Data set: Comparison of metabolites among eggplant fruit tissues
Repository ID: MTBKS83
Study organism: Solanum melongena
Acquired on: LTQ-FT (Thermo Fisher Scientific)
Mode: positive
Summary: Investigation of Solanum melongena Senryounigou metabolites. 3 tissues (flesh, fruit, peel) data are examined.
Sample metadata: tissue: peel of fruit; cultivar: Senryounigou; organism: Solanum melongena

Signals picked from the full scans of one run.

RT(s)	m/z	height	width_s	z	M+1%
2784	754.475	2.2e3	23	1	49
2784	765.535	1.3e3	26	-	-
2784	1141.706	6.3e2	37	-	-
2784	377.022	6.3e2	23	-	-
2787	1494.480	1.0e3	96	-	-
2787	1125.562	7.4e2	93	-	-
2787	377.032	6.7e2	150	-	-
2787	609.319	5.8e2	57	-	-
2787	810.831	5.1e2	34	-	-
2790	378.016	1.9e3	37	-	-
2790	1133.833	1.3e3	26	-	-
2790	725.496	8.6e2	37	-	-
2790	1103.755	6.9e2	99	-	-
2790	540.955	6.6e2	31	-	-
2790	1125.783	5.8e2	17	-	-
2790	381.041	5.6e2	28	-	-
2793	1118.646	1.1e3	97	1	70
2793	1133.668	9.5e2	20	-	-
2793	747.504	9.2e2	34	-	-
2793	1118.858	8.5e2	65	-	-
2793	188.018	7.7e2	57	-	-
2796	585.452	1.7e3	31	-	-
2798	764.531	3.1e3	31	-	-
2798	1133.793	1.2e3	116	-	-
2798	1139.522	6.8e2	40	-	-
2798	872.607	6.8e2	37	-	-
2798	236.180	5.9e2	20	-	-
2798	764.572	4.6e2	17	-	-
2801	378.040	2.2e3	43	-	-
2801	810.891	6.4e2	49	-	-
2801	1120.823	4.5e2	29	-	-
2804	743.488	1.1e3	17	-	-
2804	1125.746	9.6e2	37	-	-
2804	1133.650	6.4e2	14	-	-
2804	713.512	6.1e2	20	-	-
2804	610.267	5.6e2	40	-	-
2807	607.264	5.6e2	17	-	-
2810	1139.698	2.2e3	142	-	-
2810	1124.824	8.0e2	32	-	-
2810	810.326	6.6e2	52	-	-
